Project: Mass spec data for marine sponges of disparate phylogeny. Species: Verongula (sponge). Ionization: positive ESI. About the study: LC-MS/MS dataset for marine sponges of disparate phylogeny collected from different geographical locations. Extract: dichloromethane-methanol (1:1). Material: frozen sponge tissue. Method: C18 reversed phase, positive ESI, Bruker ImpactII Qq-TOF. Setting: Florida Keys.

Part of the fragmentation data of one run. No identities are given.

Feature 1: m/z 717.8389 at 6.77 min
717.8412 = 100
715.8425 = 76
699.8298 = 5
407.9565 = 5
405.9583 = 12
403.9602 = 5
380.9454 = 16
379.9508 = 5
378.9473 = 42
376.9494 = 17
352.9682 = 8
296.8767 = 22
295.8822 = 5
294.8787 = 55
292.8808 = 25
280.8817 = 13
278.8837 = 35
276.8858 = 15
242.9713 = 5
240.9730 = 5
226.9886 = 4
224.9910 = 4

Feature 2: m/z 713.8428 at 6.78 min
713.8441 = 100
697.8320 = 16
405.9584 = 23
403.9602 = 24
380.9460 = 10
379.9510 = 7
378.9474 = 75
377.9531 = 9
376.9492 = 76
352.9687 = 14
350.9704 = 15
296.8769 = 14
294.8788 = 96
293.8847 = 7
292.8807 = 100
280.8815 = 8
278.8837 = 58
276.8858 = 62
267.9603 = 8
240.9733 = 16
224.9908 = 11
218.1050 = 7

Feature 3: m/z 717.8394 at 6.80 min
717.8423 = 100
715.8432 = 86
699.8304 = 6
407.9566 = 5
405.9586 = 15
403.9607 = 6
380.9459 = 19
379.9511 = 6
378.9478 = 51
376.9498 = 21
352.9687 = 11
296.8769 = 27
295.8826 = 6
294.8789 = 68
292.8810 = 30
280.8819 = 17
278.8840 = 43
276.8861 = 19
242.9714 = 7
240.9735 = 7
226.9890 = 5
224.9910 = 5

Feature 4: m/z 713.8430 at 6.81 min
713.8450 = 100
697.8327 = 16
405.9588 = 23
403.9607 = 24
380.9459 = 9
379.9512 = 7
378.9477 = 73
377.9534 = 9
376.9497 = 75
352.9688 = 14
350.9705 = 15
296.8772 = 13
294.8788 = 95
293.8846 = 8
292.8808 = 99
280.8822 = 8
278.8838 = 59
276.8858 = 64
267.9604 = 7
240.9733 = 15
224.9907 = 12
218.1049 = 7

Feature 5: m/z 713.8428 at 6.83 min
713.8458 = 89
697.8336 = 14
405.9591 = 21
403.9611 = 22
380.9466 = 10
379.9516 = 7
378.9482 = 69
377.9533 = 8
376.9501 = 71
352.9690 = 14
350.9708 = 15
296.8772 = 13
294.8792 = 95
293.8849 = 7
292.8811 = 100
280.8824 = 8
278.8842 = 59
276.8863 = 64
267.9611 = 8
242.9714 = 7
240.9734 = 17
224.9910 = 12

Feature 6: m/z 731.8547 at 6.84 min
731.8575 = 100
729.8604 = 63
435.9707 = 4
394.9620 = 8
392.9636 = 23
390.9660 = 10
368.9836 = 6
366.9848 = 17
364.9868 = 9
319.8761 = 3
296.8777 = 14
294.8791 = 35
292.8809 = 16
280.8820 = 9
278.8846 = 22
276.8871 = 13
242.9708 = 3
240.9731 = 4
197.9677 = 3
136.0872 = 3
72.0812 = 25

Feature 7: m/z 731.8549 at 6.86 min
731.8580 = 100
729.8606 = 66
419.9756 = 4
394.9629 = 11
393.9652 = 6
392.9648 = 27
390.9667 = 11
368.9840 = 9
367.9889 = 3
366.9847 = 23
364.9853 = 8
296.8777 = 17
295.8830 = 5
294.8793 = 37
292.8817 = 17
280.8817 = 11
278.8845 = 27
276.8871 = 12
242.9720 = 4
240.9724 = 3
226.9888 = 3
72.0815 = 40

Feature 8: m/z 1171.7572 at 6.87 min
721.8405 = 11
720.8450 = 11
719.8415 = 60
718.8467 = 24
717.8433 = 100
716.8479 = 16
715.8454 = 64
713.8472 = 10
407.9585 = 6
405.9603 = 13
403.9623 = 6
380.9472 = 26
379.9518 = 10
378.9484 = 66
377.9542 = 4
376.9510 = 32
352.9694 = 8
296.8778 = 7
294.8795 = 18
292.8822 = 9
278.8845 = 8

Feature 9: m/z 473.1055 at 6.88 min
473.1071 = 10
255.0457 = 8
110.0716 = 100

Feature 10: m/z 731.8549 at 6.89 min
731.8594 = 100
729.8618 = 65
728.8676 = 3
419.9758 = 3
394.9632 = 9
393.9684 = 4
392.9652 = 23
390.9675 = 12
368.9844 = 7
366.9853 = 20
364.9863 = 8
296.8781 = 11
294.8803 = 29
292.8818 = 14
280.8829 = 8
278.8848 = 19
276.8870 = 8
240.9739 = 3
224.9919 = 3
72.0815 = 24

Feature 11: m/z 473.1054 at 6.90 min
473.1080 = 8
255.0459 = 6
110.0716 = 100
95.0607 = 4

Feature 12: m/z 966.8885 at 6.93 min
966.8954 = 71
964.8973 = 48
628.0012 = 10
476.9622 = 10
316.1170 = 33
296.8781 = 16
294.8799 = 41
292.8824 = 20
290.1081 = 15
289.1056 = 97
280.8831 = 15
278.8851 = 37
276.8874 = 18
263.1264 = 29
246.0996 = 45
233.0911 = 9
232.0840 = 12
165.0777 = 13
138.0666 = 100
122.0716 = 11
112.0874 = 27
95.0608 = 34

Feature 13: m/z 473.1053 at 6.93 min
473.1090 = 7
255.0459 = 5
110.0717 = 100

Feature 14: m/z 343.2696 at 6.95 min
343.2735 = 100
341.2580 = 18
326.2470 = 1
284.2252 = 2
175.1203 = 13
167.1441 = 2
158.0936 = 10
130.0987 = 4
116.0716 = 10
115.0880 = 2
114.1041 = 3
112.0883 = 5
97.0772 = 1
85.1021 = 2
70.0662 = 4

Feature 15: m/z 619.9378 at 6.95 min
619.9449 = 100
378.9514 = 16
376.9534 = 14
352.9713 = 5
350.9734 = 5
318.9184 = 3
278.8863 = 15
276.8882 = 13
251.9677 = 5
238.0008 = 4
226.9909 = 4
225.9891 = 3
224.9928 = 8
218.1069 = 5
200.9750 = 31
199.9794 = 6
198.9766 = 70
197.9687 = 4
147.0691 = 4

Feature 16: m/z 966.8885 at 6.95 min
966.8992 = 74
964.9012 = 50
476.9639 = 17
316.1183 = 31
296.8795 = 17
294.8811 = 41
292.8834 = 20
290.1098 = 13
289.1070 = 95
280.8842 = 14
278.8862 = 39
276.8884 = 18
263.1275 = 29
246.1005 = 47
233.0920 = 9
232.0850 = 13
203.0941 = 9
165.0785 = 11
138.0672 = 100
122.0724 = 17
112.0880 = 24
95.0614 = 35

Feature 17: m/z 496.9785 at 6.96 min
494.0085 = 19
478.9645 = 10
476.9654 = 23
474.9661 = 11
296.8794 = 40
294.8815 = 81
292.8836 = 47
278.8862 = 22
179.0948 = 13
167.0943 = 13
165.0791 = 13
157.1100 = 12
138.0670 = 24
136.0881 = 100
124.0877 = 19
123.0797 = 17
122.0723 = 26
112.0882 = 26
110.0723 = 55
98.0616 = 11
95.0616 = 37
94.0663 = 17

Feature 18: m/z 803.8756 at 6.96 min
803.8859 = 100
801.8876 = 60
507.9963 = 8
493.9990 = 6
492.0002 = 19
490.0016 = 6
466.9875 = 24
465.9944 = 13
464.9888 = 69
463.9955 = 8
462.9910 = 30
441.0071 = 9
439.0093 = 18
437.0082 = 7
422.9417 = 7
408.9756 = 6
381.9521 = 5
294.8814 = 9
278.8854 = 5
117.0793 = 7
102.0562 = 11
84.0820 = 4

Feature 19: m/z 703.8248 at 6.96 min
703.8336 = 100
701.8386 = 67
700.8519 = 4
380.9493 = 5
378.9518 = 14
376.9529 = 5
368.9857 = 4
366.9872 = 6
352.9724 = 6
350.9733 = 4
294.8813 = 5
292.8832 = 3
282.8638 = 18
280.8658 = 47
278.8683 = 20
276.8886 = 3
226.9903 = 3
224.9930 = 3
218.1077 = 3
122.0724 = 5
110.0722 = 3
72.0816 = 7

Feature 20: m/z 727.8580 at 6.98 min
727.8655 = 100
435.9731 = 6
433.9753 = 7
419.9773 = 6
417.9794 = 6
394.9655 = 8
392.9664 = 50
391.9711 = 6
390.9679 = 56
368.9860 = 7
366.9861 = 41
364.9878 = 42
296.8786 = 11
294.8805 = 70
292.8827 = 66
280.8827 = 6
278.8856 = 39
276.8877 = 42
240.9744 = 11
224.9925 = 8
122.0722 = 6
72.0817 = 68

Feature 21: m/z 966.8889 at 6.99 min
966.8975 = 62
964.8991 = 39
478.9611 = 16
476.9626 = 38
474.9654 = 17
316.1174 = 27
296.8790 = 17
294.8808 = 41
292.8828 = 19
290.1092 = 12
289.1061 = 82
280.8835 = 11
278.8854 = 30
276.8877 = 13
263.1271 = 27
246.1000 = 37
232.0845 = 12
165.0782 = 14
138.0669 = 100
122.0720 = 18
112.0877 = 31
95.0612 = 37

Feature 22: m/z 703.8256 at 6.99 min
703.8322 = 100
701.8371 = 69
700.8509 = 3
380.9492 = 5
378.9505 = 11
376.9532 = 6
368.9851 = 3
366.9868 = 8
354.9695 = 3
352.9706 = 8
350.9742 = 3
294.8812 = 5
292.8842 = 4
282.8640 = 16
280.8651 = 40
278.8681 = 18
276.8893 = 3
226.9908 = 4
224.9916 = 4
122.0719 = 5
110.0722 = 5
72.0816 = 7

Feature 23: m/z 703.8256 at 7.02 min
703.8211 = 100
701.8251 = 70
504.9770 = 6
503.9818 = 5
380.9422 = 6
378.9456 = 12
376.9459 = 7
366.9808 = 5
352.9671 = 9
296.8750 = 5
294.8760 = 11
292.8776 = 5
282.8585 = 18
281.8642 = 4
280.8608 = 46
278.8633 = 21
276.8835 = 5
122.0704 = 5
110.0701 = 5
72.0810 = 4

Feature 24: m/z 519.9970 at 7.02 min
519.9961 = 38
517.9981 = 19
489.9676 = 16
487.9709 = 24
485.9730 = 11
296.8740 = 13
294.8760 = 30
292.8784 = 16
278.8812 = 8
181.1065 = 26
165.0759 = 7
155.1275 = 11
150.1009 = 6
139.0984 = 6
138.1010 = 24
136.0858 = 12
124.0859 = 13
124.0495 = 14
123.0729 = 8
122.0703 = 100
111.0781 = 7
110.0705 = 14

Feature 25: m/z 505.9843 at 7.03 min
503.9757 = 38
296.8694 = 9
294.8717 = 21
292.8729 = 12
278.8766 = 5
194.0982 = 7
167.0885 = 40
141.1098 = 18
125.0862 = 6
124.0838 = 100
122.0681 = 13
110.0687 = 27
97.0611 = 12
96.0535 = 22

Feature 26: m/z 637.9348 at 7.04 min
635.9293 = 100
634.9422 = 5
380.9354 = 7
378.9382 = 19
376.9403 = 12
368.9737 = 8
366.9747 = 14
352.9602 = 10
350.9606 = 5
278.8764 = 11
276.8788 = 6
254.9418 = 8
252.9429 = 10
226.9816 = 6
224.9847 = 6
216.9625 = 74
215.9679 = 6
214.9645 = 92
200.9678 = 16
198.9704 = 12
163.0587 = 8
72.0795 = 19

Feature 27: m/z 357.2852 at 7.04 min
355.2617 = 100
354.9648 = 11
295.8927 = 5
284.2152 = 8
189.1302 = 18
175.1148 = 9
172.1035 = 7
158.0884 = 15
144.1093 = 7
116.0676 = 31
115.0837 = 15
112.0840 = 6
85.0999 = 4
70.0639 = 16

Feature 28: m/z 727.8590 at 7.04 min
422.9275 = 15
420.9279 = 18
392.9536 = 63
390.9553 = 63
389.9059 = 13
387.9086 = 12
366.9743 = 42
364.9766 = 46
332.8494 = 10
319.8681 = 12
317.8686 = 10
307.9195 = 10
296.8690 = 12
294.8712 = 100
292.8732 = 99
280.8745 = 15
278.8767 = 83
276.8790 = 100
240.9667 = 14
197.9623 = 17
84.0423 = 20
72.0794 = 67

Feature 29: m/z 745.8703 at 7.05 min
743.8561 = 100
449.9744 = 8
424.9255 = 7
422.9272 = 16
408.9666 = 10
406.9689 = 37
404.9706 = 13
389.9057 = 6
382.9879 = 15
380.9900 = 37
378.9910 = 12
325.9319 = 22
323.9333 = 48
321.9360 = 19
296.8698 = 13
294.8716 = 28
292.8738 = 14
280.8750 = 18
278.8768 = 43
276.8789 = 20
86.0946 = 16
84.0428 = 7

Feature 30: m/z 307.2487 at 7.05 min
167.1386 = 4
167.0884 = 6
141.1096 = 17
125.0875 = 6
124.0837 = 100
122.0684 = 4
96.0534 = 7
69.0319 = 5

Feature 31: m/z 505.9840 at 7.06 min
503.9675 = 42
296.8651 = 9
294.8670 = 22
292.8686 = 12
278.8730 = 5
210.0899 = 5
194.0961 = 6
167.0856 = 49
141.1075 = 23
125.0841 = 7
124.0817 = 100
122.0662 = 14
110.0668 = 38
97.0595 = 13
96.0518 = 24

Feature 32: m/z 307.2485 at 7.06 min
167.1351 = 7
141.1076 = 20
125.0844 = 7
124.0816 = 100
96.0521 = 7
83.0823 = 4
69.0311 = 6

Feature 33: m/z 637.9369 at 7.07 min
635.9252 = 100
634.9330 = 6
392.9478 = 7
378.9315 = 8
368.9666 = 9
366.9693 = 21
364.9720 = 5
278.8723 = 5
226.9786 = 4
216.9591 = 31
214.9613 = 36
200.9652 = 19
198.9670 = 16
72.0781 = 27

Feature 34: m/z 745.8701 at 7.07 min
743.8445 = 100
424.9185 = 7
422.9210 = 22
420.9222 = 8
408.9609 = 13
406.9624 = 30
404.9647 = 13
389.9008 = 8
382.9828 = 9
380.9837 = 28
378.9837 = 9
325.9268 = 23
323.9285 = 69
321.9303 = 29
296.8643 = 10
294.8665 = 32
292.8685 = 15
280.8706 = 20
278.8726 = 52
276.8745 = 24
86.0932 = 12
84.0411 = 7

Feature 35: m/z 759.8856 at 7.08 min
757.8597 = 100
465.9800 = 12
463.9823 = 30
461.9837 = 11
447.9875 = 8
424.9184 = 9
422.9756 = 9
422.9207 = 25
420.9777 = 20
420.9218 = 11
418.9806 = 8
394.9985 = 14
389.9000 = 7
339.9417 = 29
338.9447 = 12
337.9436 = 88
336.9391 = 8
335.9455 = 38
294.8682 = 12
280.8711 = 14
278.8722 = 49
276.8747 = 21

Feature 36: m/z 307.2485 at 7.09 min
167.1364 = 7
141.1078 = 20
125.0853 = 6
124.0822 = 100
96.0520 = 6
83.0829 = 5
69.0312 = 10

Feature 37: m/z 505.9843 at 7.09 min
503.9688 = 40
296.8648 = 8
294.8670 = 22
292.8691 = 11
278.8730 = 5
194.0958 = 6
167.0860 = 44
141.1080 = 20
125.0842 = 5
124.0821 = 100
122.0667 = 13
110.0671 = 29
97.0597 = 13
96.0521 = 23

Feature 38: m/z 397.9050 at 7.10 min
367.8639 = 32
366.8685 = 12
365.8658 = 63
364.8708 = 14
363.8679 = 24
321.8601 = 30
319.8620 = 68
317.8639 = 32
296.8655 = 43
294.8675 = 100
292.8694 = 51
286.9503 = 19
284.9522 = 20
276.8454 = 15
269.9479 = 25
267.9500 = 27
241.9543 = 10
239.9560 = 11
225.9232 = 15
223.9253 = 13
169.9360 = 23
167.9376 = 28

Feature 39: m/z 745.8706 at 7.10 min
743.8453 = 100
424.9207 = 9
422.9214 = 23
420.9233 = 10
408.9607 = 10
406.9636 = 28
404.9651 = 11
389.9006 = 11
382.9829 = 11
380.9854 = 28
378.9860 = 9
325.9268 = 34
324.9329 = 8
323.9292 = 79
321.9312 = 30
296.8661 = 11
294.8676 = 31
292.8703 = 13
280.8711 = 25
278.8730 = 64
276.8753 = 28
86.0933 = 8

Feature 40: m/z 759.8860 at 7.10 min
757.8603 = 95
465.9809 = 10
463.9831 = 30
461.9854 = 12
447.9884 = 8
424.9199 = 12
422.9215 = 25
420.9787 = 18
420.9233 = 12
418.9801 = 8
394.9989 = 11
389.9014 = 9
339.9421 = 35
338.9458 = 12
337.9443 = 100
336.9410 = 12
335.9464 = 48
294.8672 = 13
280.8709 = 19
278.8732 = 57
276.8755 = 27
127.0449 = 9

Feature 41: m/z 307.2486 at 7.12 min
167.1397 = 8
141.1107 = 24
125.0876 = 7
124.0844 = 100
110.0697 = 4
96.0539 = 5
83.0839 = 6
69.0326 = 10

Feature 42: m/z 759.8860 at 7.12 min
757.8760 = 89
465.9888 = 11
463.9922 = 27
461.9955 = 11
447.9984 = 8
424.9287 = 9
422.9300 = 27
420.9868 = 16
420.9322 = 11
395.0074 = 9
389.9087 = 9
339.9493 = 36
338.9530 = 14
337.9509 = 100
336.9471 = 11
335.9537 = 41
294.8736 = 12
292.8759 = 7
280.8765 = 20
278.8787 = 55
276.8807 = 25
127.0474 = 10

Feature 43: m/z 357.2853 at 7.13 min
355.2635 = 100
354.9673 = 18
295.8970 = 7
214.9811 = 6
189.1315 = 10
172.1046 = 7
167.1392 = 6
158.0900 = 10
116.0685 = 17
115.0850 = 5
70.0640 = 11

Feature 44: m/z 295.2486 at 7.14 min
293.2893 = 6
293.2285 = 24
111.0727 = 5
110.0693 = 100
98.0697 = 7

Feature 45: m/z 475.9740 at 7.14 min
475.9759 = 40
473.9784 = 18
138.0666 = 4
111.0745 = 6
110.0715 = 100
98.0718 = 5
95.0608 = 10

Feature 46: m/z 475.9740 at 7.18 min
475.9788 = 42
473.9807 = 19
111.0750 = 5
110.0722 = 100
95.0613 = 8

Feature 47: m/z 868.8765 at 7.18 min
868.8864 = 55
866.8890 = 37
531.9885 = 11
530.9946 = 5
529.9908 = 26
527.9932 = 11
504.0110 = 6
476.9631 = 11
474.9658 = 9
422.9413 = 6
381.0591 = 9
294.8811 = 13
292.8834 = 7
278.8861 = 6
266.8683 = 5
264.8702 = 13
262.8728 = 6
139.0706 = 6
138.0672 = 81
112.0878 = 40
96.0647 = 6
95.0612 = 100

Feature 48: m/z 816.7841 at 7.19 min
437.9023 = 7
421.8892 = 39
420.8950 = 11
419.8912 = 100
418.8969 = 5
417.8934 = 42
294.8816 = 6

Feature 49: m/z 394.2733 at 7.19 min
394.2770 = 71
392.2617 = 16
365.8823 = 47
364.8878 = 14
363.8846 = 65
362.8901 = 13
319.8767 = 47
318.8843 = 10
317.8786 = 64
294.8810 = 76
292.8831 = 100
284.9655 = 28
276.8577 = 12
274.8596 = 17
269.9607 = 10
267.9624 = 39
239.9680 = 12
223.9359 = 18
210.9644 = 12
170.9452 = 13
167.9456 = 33
140.9342 = 9

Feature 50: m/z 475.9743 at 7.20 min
475.9767 = 43
473.9789 = 19
138.0665 = 4
111.0744 = 5
110.0715 = 100
95.0607 = 8

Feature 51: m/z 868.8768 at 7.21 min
868.8823 = 66
866.8840 = 44
864.8878 = 5
531.9861 = 13
530.9913 = 6
529.9877 = 31
527.9897 = 14
504.0089 = 8
476.9614 = 7
474.9634 = 6
446.9503 = 5
422.9387 = 6
294.8797 = 12
292.8817 = 6
278.8845 = 5
264.8688 = 10
262.8712 = 5
139.0697 = 5
138.0664 = 73
112.0872 = 39
96.0639 = 5
95.0608 = 100

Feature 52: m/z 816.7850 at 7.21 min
437.8999 = 7
422.1391 = 6
421.8876 = 36
420.8933 = 13
419.8893 = 100
418.8947 = 5
417.8912 = 44
296.8780 = 4
294.8798 = 6

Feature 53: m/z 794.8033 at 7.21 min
400.9083 = 4
399.9057 = 41
398.9106 = 12
397.9071 = 100
396.9124 = 6
395.9094 = 45
367.8791 = 11
366.8846 = 6
365.8808 = 30
364.8857 = 9
363.8834 = 11
337.8864 = 5
321.8733 = 15
320.8807 = 5
319.8748 = 37
317.8766 = 16
296.8777 = 22
295.8831 = 6
294.8797 = 61
292.8817 = 25
286.9618 = 13
284.9640 = 14

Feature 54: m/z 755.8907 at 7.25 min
755.8931 = 51
464.0019 = 26
462.0034 = 23
422.9388 = 27
420.9943 = 12
420.9403 = 28
418.9980 = 13
389.9167 = 10
387.9205 = 9
339.9557 = 15
338.9596 = 10
337.9578 = 100
336.9568 = 12
335.9601 = 99
334.9514 = 11
294.8785 = 10
280.8822 = 9
278.8841 = 51
276.8861 = 54
236.9913 = 12
127.0507 = 10
118.0863 = 14

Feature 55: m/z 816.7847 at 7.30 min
437.8999 = 9
422.8906 = 4
421.8871 = 37
420.8922 = 10
419.8887 = 100
418.8946 = 6
417.8911 = 45

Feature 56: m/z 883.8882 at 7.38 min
883.8903 = 21
881.8922 = 15
544.9966 = 5
153.0769 = 7
127.0979 = 4
111.0740 = 5
110.0712 = 100
109.0633 = 6

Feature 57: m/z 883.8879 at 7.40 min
883.8885 = 22
881.8901 = 15
544.9963 = 4
153.0766 = 7
127.0974 = 5
111.0741 = 5
110.0710 = 100
109.0633 = 6

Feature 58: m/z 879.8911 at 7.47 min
879.8940 = 8
153.0769 = 7
127.0975 = 5
111.0745 = 4
110.0713 = 100
109.0637 = 5

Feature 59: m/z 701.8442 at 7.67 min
701.8456 = 100
699.8483 = 63
378.9461 = 6
352.9684 = 6
294.8792 = 5
280.8819 = 12
278.8835 = 36
276.8862 = 12
136.0767 = 8

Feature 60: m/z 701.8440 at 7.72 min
701.8447 = 100
700.1159 = 3
699.8469 = 67
698.8528 = 3
378.9471 = 5
376.9489 = 3
352.9676 = 6
318.9142 = 3
294.8800 = 3
280.8809 = 10
278.8836 = 29
276.8858 = 14
226.9878 = 3
224.9901 = 4
218.1047 = 3
136.0860 = 3
110.0710 = 3

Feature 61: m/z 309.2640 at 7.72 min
309.2649 = 82
307.2485 = 4
111.0739 = 5
110.0713 = 100
98.0712 = 7

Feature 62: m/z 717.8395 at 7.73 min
717.8405 = 100
715.8428 = 60
380.9448 = 7
378.9481 = 21
376.9484 = 10
352.9678 = 8
296.8764 = 24
295.8823 = 5
294.8781 = 56
293.8822 = 5
292.8802 = 20
278.8840 = 12
276.8868 = 5
218.1042 = 5

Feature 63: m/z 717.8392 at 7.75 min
717.8396 = 100
715.8418 = 64
714.8463 = 3
405.9582 = 4
380.9445 = 8
378.9465 = 20
376.9493 = 9
354.9668 = 4
352.9682 = 8
350.9680 = 5
318.9156 = 3
296.8761 = 21
295.8819 = 4
294.8784 = 52
292.8802 = 23
280.8815 = 4
278.8832 = 11
276.8845 = 4
224.9897 = 3
218.1038 = 3
